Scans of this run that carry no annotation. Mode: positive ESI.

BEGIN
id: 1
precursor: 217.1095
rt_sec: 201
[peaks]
pk 199.192 999
pk 173.089 667
pk 158.141 75
pk 157.046 56
pk 155.196 385
pk 143.146 220
pk 129.089 282
pk 119.094 56
pk 111.055 303
pk 85.089 53
pk 80.977 30
END

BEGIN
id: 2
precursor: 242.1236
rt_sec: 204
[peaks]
pk 242.122 999
pk 236.886 13
pk 224.166 28
pk 214.776 13
pk 198.893 12
pk 166.952 12
pk 155.030 15
pk 154.077 14
pk 132.038 14
pk 95.980 13
END

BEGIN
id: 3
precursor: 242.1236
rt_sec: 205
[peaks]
pk 225.205 999
pk 224.214 779
pk 208.125 164
pk 206.161 86
pk 199.975 273
pk 196.232 195
pk 186.098 77
pk 184.201 60
pk 182.200 30
pk 174.138 125
pk 156.107 62
pk 130.031 161
pk 127.124 110
pk 121.105 218
pk 109.015 62
pk 86.107 73
END

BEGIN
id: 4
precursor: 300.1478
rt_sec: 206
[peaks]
pk 282.239 999
pk 271.247 165
pk 269.136 21
pk 254.838 123
pk 253.995 54
pk 253.279 165
pk 243.281 214
pk 242.228 424
pk 241.273 101
pk 225.112 56
pk 223.027 36
pk 214.184 106
pk 199.035 276
pk 172.112 281
pk 143.054 96
pk 93.023 181
pk 86.116 174
END

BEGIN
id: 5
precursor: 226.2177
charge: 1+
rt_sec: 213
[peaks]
pk 194.065 468
pk 166.138 464
pk 150.191 999
pk 137.085 631
pk 127.062 445
pk 110.116 421
pk 100.111 551
END

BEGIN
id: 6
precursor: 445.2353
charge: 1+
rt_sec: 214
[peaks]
pk 437.173 85
pk 436.230 90
pk 429.063 999
pk 427.935 112
pk 415.440 60
pk 400.952 65
pk 387.102 97
pk 385.210 95
pk 370.209 38
pk 362.988 215
pk 340.977 138
pk 313.120 47
pk 303.096 57
pk 271.191 50
pk 221.097 32
pk 197.127 37
pk 137.115 48
pk 112.954 43
END

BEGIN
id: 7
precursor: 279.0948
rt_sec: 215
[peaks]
pk 260.111 76
pk 237.180 49
pk 221.078 210
pk 205.053 546
pk 195.216 999
pk 191.814 83
pk 177.127 344
pk 173.219 627
pk 161.198 54
pk 151.081 54
pk 149.054 331
pk 139.170 69
pk 135.054 74
pk 133.116 240
pk 131.089 169
pk 123.149 42
pk 109.140 43
pk 87.099 48
END

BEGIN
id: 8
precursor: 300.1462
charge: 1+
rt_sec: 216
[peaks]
pk 283.334 999
pk 280.980 29
pk 253.257 74
pk 239.215 36
pk 198.140 21
END

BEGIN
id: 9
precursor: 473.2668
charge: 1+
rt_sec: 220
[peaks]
pk 457.551 305
pk 456.328 999
pk 455.525 211
pk 454.856 442
pk 436.968 292
pk 429.433 171
pk 415.914 154
pk 415.186 332
pk 413.240 457
pk 399.247 117
pk 391.176 387
pk 389.348 152
pk 357.224 199
pk 355.172 156
pk 340.987 234
pk 338.345 118
pk 315.240 287
pk 241.178 191
END

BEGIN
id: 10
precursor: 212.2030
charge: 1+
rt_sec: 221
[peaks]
pk 195.179 433
pk 194.130 999
pk 180.165 50
pk 179.194 255
pk 178.212 36
pk 176.085 314
pk 165.949 55
pk 156.200 57
pk 153.072 113
pk 152.186 460
pk 150.195 74
pk 141.148 141
pk 140.135 106
pk 98.112 45
END

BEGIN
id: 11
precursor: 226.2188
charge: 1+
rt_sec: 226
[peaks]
pk 208.250 979
pk 192.223 148
pk 180.173 203
pk 166.136 559
pk 155.161 120
pk 154.170 425
pk 150.177 525
pk 141.033 167
pk 140.069 98
pk 137.151 294
pk 136.153 520
pk 122.088 27
pk 120.112 69
pk 109.123 170
pk 108.073 120
pk 88.052 101
pk 85.976 999
pk 82.086 277
END

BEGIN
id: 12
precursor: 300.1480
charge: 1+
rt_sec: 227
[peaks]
pk 283.338 999
pk 282.239 720
pk 281.349 333
pk 268.312 221
pk 256.119 35
pk 254.303 88
pk 231.209 92
pk 205.061 60
pk 139.102 47
pk 95.083 34
pk 81.034 25
END

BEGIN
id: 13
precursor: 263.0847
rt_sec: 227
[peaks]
pk 263.083 999
pk 223.196 7
pk 180.979 15
pk 173.983 7
pk 156.888 8
pk 104.993 168
END

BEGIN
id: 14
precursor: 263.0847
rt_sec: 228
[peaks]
pk 231.263 124
pk 228.217 999
pk 221.174 141
pk 217.209 242
pk 181.031 292
pk 180.031 286
pk 177.093 311
pk 165.121 197
pk 133.163 55
pk 129.020 66
pk 126.155 321
pk 121.112 597
pk 105.043 737
END

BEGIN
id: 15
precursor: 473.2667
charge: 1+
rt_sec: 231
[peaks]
pk 456.301 787
pk 420.278 999
pk 417.038 160
pk 415.206 866
pk 413.014 250
pk 391.184 911
pk 361.093 186
pk 357.082 393
pk 341.111 131
pk 331.117 343
pk 330.178 144
pk 295.178 106
pk 284.305 325
pk 277.272 228
pk 264.113 207
pk 237.256 328
pk 197.105 129
pk 141.157 179
END

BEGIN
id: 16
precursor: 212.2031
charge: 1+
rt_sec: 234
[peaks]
pk 195.176 728
pk 194.179 375
pk 179.121 505
pk 177.000 29
pk 163.987 98
pk 154.111 239
pk 153.052 562
pk 150.156 219
pk 142.161 230
pk 141.178 83
pk 140.132 140
pk 138.135 198
pk 136.180 436
pk 126.158 55
pk 125.109 73
pk 86.098 999
pk 58.033 78
END

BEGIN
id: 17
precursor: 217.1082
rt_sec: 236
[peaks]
pk 199.224 975
pk 173.098 288
pk 159.199 44
pk 157.985 58
pk 155.130 999
pk 129.090 49
pk 111.104 215
END

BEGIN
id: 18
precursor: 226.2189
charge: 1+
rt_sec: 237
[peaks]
pk 210.156 41
pk 209.179 166
pk 208.240 999
pk 197.965 128
pk 194.218 356
pk 184.163 118
pk 166.205 377
pk 155.104 734
pk 128.171 146
pk 82.008 125
END

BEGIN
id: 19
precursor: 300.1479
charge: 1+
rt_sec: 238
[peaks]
pk 300.146 999
pk 262.054 8
pk 259.029 6
pk 229.178 8
pk 190.129 7
pk 184.917 11
pk 164.808 6
END

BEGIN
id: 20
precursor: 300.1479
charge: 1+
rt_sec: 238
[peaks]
pk 284.084 148
pk 283.123 944
pk 282.242 999
pk 281.273 376
pk 268.261 122
pk 267.157 89
pk 240.990 213
pk 226.241 180
pk 207.089 96
pk 199.149 90
pk 197.238 234
pk 174.086 153
pk 171.154 203
pk 168.079 85
pk 110.099 67
pk 106.125 63
pk 97.113 82
pk 76.030 87
END

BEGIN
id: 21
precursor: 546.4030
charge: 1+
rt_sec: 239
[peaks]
pk 529.404 999
pk 528.762 129
pk 527.730 32
pk 417.230 116
pk 403.284 45
END

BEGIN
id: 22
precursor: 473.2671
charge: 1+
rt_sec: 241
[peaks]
pk 456.450 632
pk 455.289 999
pk 415.107 202
pk 413.473 173
pk 412.347 232
pk 411.390 98
pk 390.958 435
pk 385.101 422
pk 372.041 99
pk 357.243 399
pk 355.058 262
pk 335.303 233
pk 325.198 328
pk 271.242 200
pk 251.124 176
pk 245.875 153
pk 225.226 206
pk 205.189 111
END

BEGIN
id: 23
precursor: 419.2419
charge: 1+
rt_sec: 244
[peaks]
pk 402.440 259
pk 400.989 690
pk 383.367 741
pk 378.274 390
pk 360.362 691
pk 359.021 335
pk 337.196 699
pk 326.975 682
pk 319.258 434
pk 303.133 826
pk 293.140 838
pk 290.195 372
pk 275.129 999
pk 255.093 269
pk 240.980 370
pk 167.065 270
pk 149.158 507
pk 135.137 691
END

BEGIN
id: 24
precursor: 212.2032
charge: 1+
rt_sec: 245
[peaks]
pk 195.199 492
pk 184.193 265
pk 180.011 449
pk 179.196 252
pk 178.219 348
pk 170.208 161
pk 141.142 62
pk 72.071 999
END

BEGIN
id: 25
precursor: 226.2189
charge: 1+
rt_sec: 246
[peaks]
pk 208.253 999
pk 198.107 104
pk 193.227 552
pk 191.221 381
pk 169.965 31
pk 168.162 119
pk 167.170 544
pk 166.195 731
pk 163.200 39
pk 155.165 278
pk 152.063 28
pk 140.187 407
pk 136.133 616
pk 111.120 49
pk 107.982 99
pk 100.071 359
END

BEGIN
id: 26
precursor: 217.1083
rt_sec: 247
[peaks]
pk 200.053 98
pk 199.140 999
pk 174.037 31
pk 173.138 657
pk 172.111 28
pk 157.990 57
pk 155.098 550
pk 133.009 68
pk 121.082 102
pk 111.139 263
pk 84.982 137
END

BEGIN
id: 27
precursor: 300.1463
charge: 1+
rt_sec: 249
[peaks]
pk 283.309 999
pk 282.304 665
pk 281.295 271
pk 271.337 112
pk 252.101 114
pk 243.262 79
pk 225.847 210
pk 223.267 34
pk 213.267 69
pk 129.162 234
pk 116.114 30
pk 111.060 170
pk 90.076 66
END

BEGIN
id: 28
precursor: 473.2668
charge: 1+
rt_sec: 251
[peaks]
pk 456.350 217
pk 455.321 830
pk 445.479 550
pk 438.424 267
pk 426.345 609
pk 415.101 273
pk 399.097 471
pk 391.212 999
pk 387.001 801
pk 379.380 301
pk 357.188 384
pk 355.256 413
pk 313.008 139
pk 303.089 235
pk 292.361 244
pk 275.306 161
pk 161.002 391
pk 109.063 203
END

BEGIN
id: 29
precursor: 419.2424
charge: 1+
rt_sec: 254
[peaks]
pk 401.313 248
pk 375.141 270
pk 360.875 559
pk 359.273 854
pk 345.235 234
pk 335.345 422
pk 321.299 256
pk 293.203 477
pk 275.073 467
pk 273.814 251
pk 265.313 200
pk 255.220 417
pk 253.166 198
pk 247.255 217
pk 183.235 248
pk 149.085 742
pk 134.971 147
pk 127.156 999
END

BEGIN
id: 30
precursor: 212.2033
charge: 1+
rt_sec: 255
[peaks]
pk 193.031 323
pk 180.197 315
pk 152.150 999
pk 150.163 104
pk 141.185 285
pk 140.152 560
pk 126.107 382
pk 108.127 609
pk 81.997 73
END

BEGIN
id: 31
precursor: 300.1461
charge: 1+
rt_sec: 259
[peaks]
pk 300.146 999
pk 274.002 11
pk 268.266 9
pk 262.313 9
pk 236.790 9
pk 223.870 10
pk 198.984 9
END

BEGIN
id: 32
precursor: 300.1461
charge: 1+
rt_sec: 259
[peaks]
pk 284.001 172
pk 283.225 868
pk 282.253 999
pk 273.108 240
pk 270.126 148
pk 264.331 83
pk 263.287 107
pk 256.127 261
pk 254.178 340
pk 253.241 308
pk 240.171 157
pk 238.275 566
pk 229.279 70
pk 225.132 311
pk 216.021 115
pk 199.090 44
pk 129.074 54
pk 107.951 171
END

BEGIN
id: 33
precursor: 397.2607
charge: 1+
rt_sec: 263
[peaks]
pk 379.362 114
pk 367.772 31
pk 361.367 31
pk 353.424 66
pk 339.136 172
pk 337.366 68
pk 313.019 35
pk 312.151 105
pk 299.269 100
pk 279.154 34
pk 271.800 34
pk 271.133 999
pk 260.176 39
pk 237.116 61
pk 209.165 36
pk 152.176 54
pk 118.985 46
pk 109.141 59
END

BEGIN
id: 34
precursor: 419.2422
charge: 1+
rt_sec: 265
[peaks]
pk 402.358 999
pk 401.370 350
pk 400.710 109
pk 388.257 145
pk 365.364 99
pk 361.250 181
pk 345.407 87
pk 314.211 148
pk 302.935 217
pk 293.249 555
pk 287.300 303
pk 275.274 178
pk 268.229 190
pk 237.104 204
pk 199.215 255
pk 149.105 326
pk 137.100 207
pk 127.047 784
END

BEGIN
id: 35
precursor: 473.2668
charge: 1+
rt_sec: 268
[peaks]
pk 456.443 679
pk 455.259 999
pk 454.243 157
pk 441.730 209
pk 437.364 281
pk 415.248 312
pk 413.424 699
pk 391.720 172
pk 391.076 544
pk 325.335 578
pk 315.246 150
pk 312.264 217
pk 301.030 266
pk 287.256 384
pk 253.274 309
pk 240.861 280
pk 195.170 213
pk 151.094 121
END

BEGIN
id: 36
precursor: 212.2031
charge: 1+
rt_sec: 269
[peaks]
pk 195.217 999
pk 179.220 809
pk 142.142 100
pk 140.970 144
pk 139.098 48
pk 136.129 300
pk 100.007 52
END

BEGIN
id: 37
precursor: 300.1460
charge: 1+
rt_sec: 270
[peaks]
pk 300.146 999
pk 269.267 9
pk 268.264 12
pk 265.996 7
pk 252.813 7
pk 247.727 7
pk 239.249 8
pk 209.009 9
pk 187.230 8
pk 174.177 7
pk 165.906 7
pk 124.096 6
END

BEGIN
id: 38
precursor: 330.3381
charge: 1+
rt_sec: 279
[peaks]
pk 330.338 999
pk 104.994 14
END

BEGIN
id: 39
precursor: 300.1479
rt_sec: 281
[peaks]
pk 300.146 999
pk 245.784 7
pk 234.903 7
pk 216.747 6
pk 137.104 6
pk 137.014 6
pk 121.935 6
pk 112.012 7
END

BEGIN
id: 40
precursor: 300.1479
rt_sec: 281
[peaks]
pk 284.134 125
pk 283.315 617
pk 282.340 999
pk 273.237 62
pk 251.085 183
pk 242.097 196
pk 241.108 85
pk 238.233 246
pk 236.091 318
pk 208.193 30
pk 203.140 65
pk 169.204 53
pk 151.095 193
pk 146.169 204
pk 122.149 26
pk 116.141 317
pk 114.134 192
pk 109.055 140
END

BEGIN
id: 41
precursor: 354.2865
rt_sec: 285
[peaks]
pk 337.178 138
pk 336.256 63
pk 175.055 415
pk 103.003 999
END

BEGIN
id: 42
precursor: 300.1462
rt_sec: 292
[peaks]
pk 300.146 999
pk 269.962 8
pk 235.122 8
pk 200.083 7
pk 194.149 7
pk 174.886 7
pk 138.991 8
pk 105.048 7
pk 104.941 7
END

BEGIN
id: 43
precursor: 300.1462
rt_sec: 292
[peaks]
pk 283.342 999
pk 272.187 141
pk 268.199 325
pk 259.065 87
pk 257.169 47
pk 256.295 302
pk 255.277 167
pk 242.270 63
pk 240.145 70
pk 225.065 105
pk 199.256 73
pk 187.186 144
pk 172.154 68
pk 163.139 80
pk 151.188 98
pk 121.106 88
pk 106.069 135
pk 84.109 271
END

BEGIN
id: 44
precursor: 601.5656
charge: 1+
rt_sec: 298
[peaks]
pk 584.528 338
pk 583.715 204
pk 557.038 139
pk 555.494 196
pk 543.309 488
pk 541.342 158
pk 519.335 256
pk 514.076 213
pk 497.813 126
pk 463.482 155
pk 442.270 165
pk 405.240 181
pk 399.154 150
pk 345.024 227
pk 339.057 143
pk 301.299 999
pk 256.189 155
pk 240.188 200
END

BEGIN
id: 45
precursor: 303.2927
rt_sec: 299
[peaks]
pk 303.292 456
pk 242.240 999
pk 241.237 279
pk 240.233 141
pk 220.972 37
END

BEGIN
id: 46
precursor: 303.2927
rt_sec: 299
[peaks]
pk 242.280 999
pk 241.279 584
pk 240.267 205
END

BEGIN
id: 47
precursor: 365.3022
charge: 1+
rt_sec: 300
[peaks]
pk 356.293 278
pk 347.271 999
pk 337.399 182
pk 335.032 238
pk 333.211 191
pk 319.295 215
pk 307.230 273
pk 306.078 275
pk 305.177 699
pk 304.216 240
pk 282.993 298
pk 277.072 399
pk 264.303 179
pk 255.983 155
pk 249.223 230
pk 231.293 146
pk 221.252 271
pk 165.155 330
END

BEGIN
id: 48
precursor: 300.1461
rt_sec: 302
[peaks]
pk 300.146 999
pk 268.263 8
pk 255.820 8
pk 217.810 8
pk 211.752 8
pk 167.909 7
pk 134.048 7
pk 99.984 7
pk 99.020 7
END

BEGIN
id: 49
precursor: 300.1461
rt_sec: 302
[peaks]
pk 256.317 999
pk 255.259 536
pk 247.279 503
pk 244.173 513
pk 224.955 188
pk 212.135 602
pk 151.014 482
pk 128.970 595
pk 74.092 36
END

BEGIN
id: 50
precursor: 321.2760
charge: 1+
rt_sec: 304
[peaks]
pk 239.009 999
pk 189.846 995
pk 118.008 997
END

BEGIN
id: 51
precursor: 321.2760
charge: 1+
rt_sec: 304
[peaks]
pk 303.211 999
pk 285.304 224
pk 275.174 78
pk 267.272 213
pk 265.181 136
pk 262.932 103
pk 261.928 89
pk 260.969 265
pk 237.072 134
pk 235.249 123
pk 221.002 76
pk 210.141 143
pk 179.110 95
pk 174.891 80
pk 153.026 77
pk 148.976 303
pk 125.022 57
pk 123.086 99
END

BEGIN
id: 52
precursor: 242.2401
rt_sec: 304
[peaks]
pk 242.239 401
pk 242.194 8
pk 242.177 10
pk 242.121 197
pk 242.088 29
pk 241.261 18
pk 241.237 999
pk 241.200 17
END

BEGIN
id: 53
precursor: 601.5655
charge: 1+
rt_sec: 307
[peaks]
pk 584.612 401
pk 583.680 258
pk 565.387 223
pk 557.244 219
pk 545.544 279
pk 543.200 999
pk 541.413 639
pk 533.193 216
pk 519.099 517
pk 516.164 375
pk 483.148 355
pk 415.430 479
pk 401.000 211
pk 358.984 448
pk 350.845 378
pk 341.233 220
pk 339.208 522
pk 151.156 260
END

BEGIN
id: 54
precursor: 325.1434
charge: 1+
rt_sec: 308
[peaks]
pk 308.296 47
pk 307.279 835
pk 296.365 42
pk 292.055 60
pk 290.102 67
pk 283.276 23
pk 279.239 71
pk 267.328 57
pk 266.115 39
pk 264.294 70
pk 263.223 422
pk 201.113 134
pk 191.237 63
pk 181.144 52
pk 167.193 87
pk 142.974 999
pk 111.033 138
pk 81.027 29
END

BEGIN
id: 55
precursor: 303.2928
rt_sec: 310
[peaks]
pk 303.290 435
pk 242.240 999
pk 241.237 316
pk 240.233 154
pk 220.972 67
END

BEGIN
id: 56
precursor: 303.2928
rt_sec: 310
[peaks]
pk 242.264 999
pk 241.251 324
pk 240.295 145
END

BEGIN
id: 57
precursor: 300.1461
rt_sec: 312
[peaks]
pk 300.146 999
pk 249.971 7
pk 173.189 7
pk 165.839 7
pk 157.051 6
pk 131.079 6
pk 97.978 6
pk 90.055 8
END

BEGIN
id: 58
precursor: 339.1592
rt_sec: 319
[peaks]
pk 322.330 302
pk 321.330 999
pk 304.370 111
pk 267.092 100
pk 265.220 919
pk 264.093 71
pk 247.305 101
pk 223.214 100
pk 221.259 101
pk 181.099 70
pk 163.143 137
pk 151.177 100
pk 142.970 711
pk 139.168 64
pk 129.027 129
pk 125.089 73
pk 123.095 65
pk 94.989 61
END

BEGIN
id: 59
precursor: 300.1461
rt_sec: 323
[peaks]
pk 300.146 999
pk 198.027 7
pk 133.118 7
pk 119.162 11
END

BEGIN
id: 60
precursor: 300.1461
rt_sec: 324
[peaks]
pk 283.271 999
pk 282.286 751
pk 269.079 253
pk 264.315 648
pk 256.168 88
pk 251.127 173
pk 243.273 422
pk 242.173 99
pk 241.022 86
pk 227.216 196
pk 222.157 68
pk 221.278 153
pk 155.165 114
pk 142.140 99
pk 139.136 72
pk 137.087 163
pk 115.155 87
pk 81.108 87
END

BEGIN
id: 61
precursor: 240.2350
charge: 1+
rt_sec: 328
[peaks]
pk 223.201 420
pk 208.205 364
pk 207.218 595
pk 206.196 251
pk 194.186 554
pk 183.033 102
pk 180.192 999
pk 172.804 156
pk 172.032 297
pk 168.020 270
pk 165.109 53
pk 152.163 183
pk 137.153 265
pk 134.066 63
pk 126.165 356
pk 107.988 88
pk 98.093 280
pk 81.041 51
END

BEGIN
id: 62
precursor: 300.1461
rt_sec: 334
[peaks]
pk 300.146 999
pk 259.826 9
pk 214.024 7
pk 200.110 7
pk 181.180 6
pk 93.051 8
END

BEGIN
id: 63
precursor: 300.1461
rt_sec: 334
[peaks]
pk 283.196 999
pk 272.309 222
pk 268.328 404
pk 265.208 69
pk 264.286 104
pk 245.278 86
pk 238.157 430
pk 226.135 220
pk 197.153 232
pk 187.113 116
pk 169.018 161
pk 149.142 146
pk 146.030 167
pk 104.048 104
pk 103.009 83
pk 99.103 121
pk 95.129 71
pk 72.103 97
END

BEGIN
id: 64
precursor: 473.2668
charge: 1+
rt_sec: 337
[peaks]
pk 456.519 999
pk 455.332 929
pk 431.137 145
pk 429.096 177
pk 417.312 319
pk 413.289 523
pk 410.377 389
pk 401.157 351
pk 391.042 199
pk 373.284 140
pk 357.300 228
pk 355.257 158
pk 311.185 156
pk 240.999 645
pk 216.973 259
pk 212.036 240
pk 209.051 293
pk 165.026 254
END

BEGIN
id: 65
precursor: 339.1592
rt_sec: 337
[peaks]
pk 339.159 999
pk 255.853 17
pk 142.939 722
END

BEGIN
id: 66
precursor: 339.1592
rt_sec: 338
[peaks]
pk 304.196 93
pk 303.276 214
pk 292.780 62
pk 277.335 83
pk 265.286 468
pk 256.930 55
pk 177.197 87
pk 171.195 115
pk 163.207 76
pk 149.170 92
pk 142.939 999
pk 138.990 143
pk 125.093 65
pk 123.110 58
pk 121.100 117
pk 109.078 156
pk 85.003 55
pk 83.119 108
END

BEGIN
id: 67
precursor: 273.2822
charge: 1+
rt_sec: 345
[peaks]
pk 273.282 771
pk 256.256 151
pk 242.240 999
pk 241.237 185
END

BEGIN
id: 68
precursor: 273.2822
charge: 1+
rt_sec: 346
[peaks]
pk 256.269 483
pk 255.230 215
pk 241.253 999
pk 240.192 54
pk 199.219 22
END

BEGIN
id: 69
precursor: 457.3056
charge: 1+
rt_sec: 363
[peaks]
pk 412.503 791
pk 385.953 770
pk 379.750 731
pk 321.247 799
pk 240.227 999
pk 238.114 842
pk 154.917 761
pk 122.055 728
END

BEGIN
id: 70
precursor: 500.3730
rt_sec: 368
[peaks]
pk 462.155 86
pk 412.339 79
pk 359.261 186
pk 358.325 84
pk 353.760 77
pk 329.247 80
pk 207.997 74
pk 156.862 72
pk 114.146 80
pk 103.896 83
pk 102.128 999
pk 92.925 75
END

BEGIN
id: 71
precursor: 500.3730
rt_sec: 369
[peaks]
pk 491.927 46
pk 483.427 211
pk 482.449 262
pk 465.385 124
pk 442.398 168
pk 441.406 67
pk 402.400 33
pk 399.322 190
pk 394.467 33
pk 362.438 40
pk 359.319 999
pk 357.352 42
pk 354.063 48
pk 343.296 44
pk 306.845 52
pk 289.895 53
pk 271.275 87
pk 208.885 66
END

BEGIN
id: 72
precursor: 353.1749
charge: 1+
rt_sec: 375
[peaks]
pk 336.254 85
pk 335.347 616
pk 334.346 46
pk 307.246 59
pk 295.174 104
pk 293.250 107
pk 292.274 41
pk 281.345 284
pk 271.104 71
pk 270.218 45
pk 261.260 145
pk 248.183 38
pk 223.220 65
pk 193.033 37
pk 181.196 60
pk 172.195 86
pk 165.174 29
pk 142.978 999
END

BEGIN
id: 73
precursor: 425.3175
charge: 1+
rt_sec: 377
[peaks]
pk 408.285 33
pk 407.482 82
pk 406.854 65
pk 367.342 117
pk 365.345 41
pk 343.309 51
pk 322.301 37
pk 313.308 37
pk 291.343 34
pk 284.323 25
pk 281.300 34
pk 229.203 127
pk 134.141 37
pk 117.027 999
END

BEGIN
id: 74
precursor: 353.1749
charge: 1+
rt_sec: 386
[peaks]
pk 336.281 504
pk 335.344 451
pk 321.304 65
pk 313.121 45
pk 295.278 47
pk 292.286 71
pk 279.207 185
pk 265.250 70
pk 251.188 60
pk 243.233 75
pk 241.752 69
pk 220.982 48
pk 219.162 55
pk 192.799 51
pk 177.094 41
pk 142.954 999
pk 123.128 87
pk 109.088 72
END

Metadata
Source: Homo sapiens
Mass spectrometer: LTQ Orbitrap Velos
Study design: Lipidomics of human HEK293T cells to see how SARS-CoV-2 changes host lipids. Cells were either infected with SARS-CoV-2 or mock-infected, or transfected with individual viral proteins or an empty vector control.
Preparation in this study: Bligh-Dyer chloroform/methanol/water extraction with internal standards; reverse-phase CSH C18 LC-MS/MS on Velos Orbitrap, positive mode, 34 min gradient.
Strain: HEK293T
Treatment: viral protein NSP11 plasmid
Material: cells
Time: 48 h
Dataset: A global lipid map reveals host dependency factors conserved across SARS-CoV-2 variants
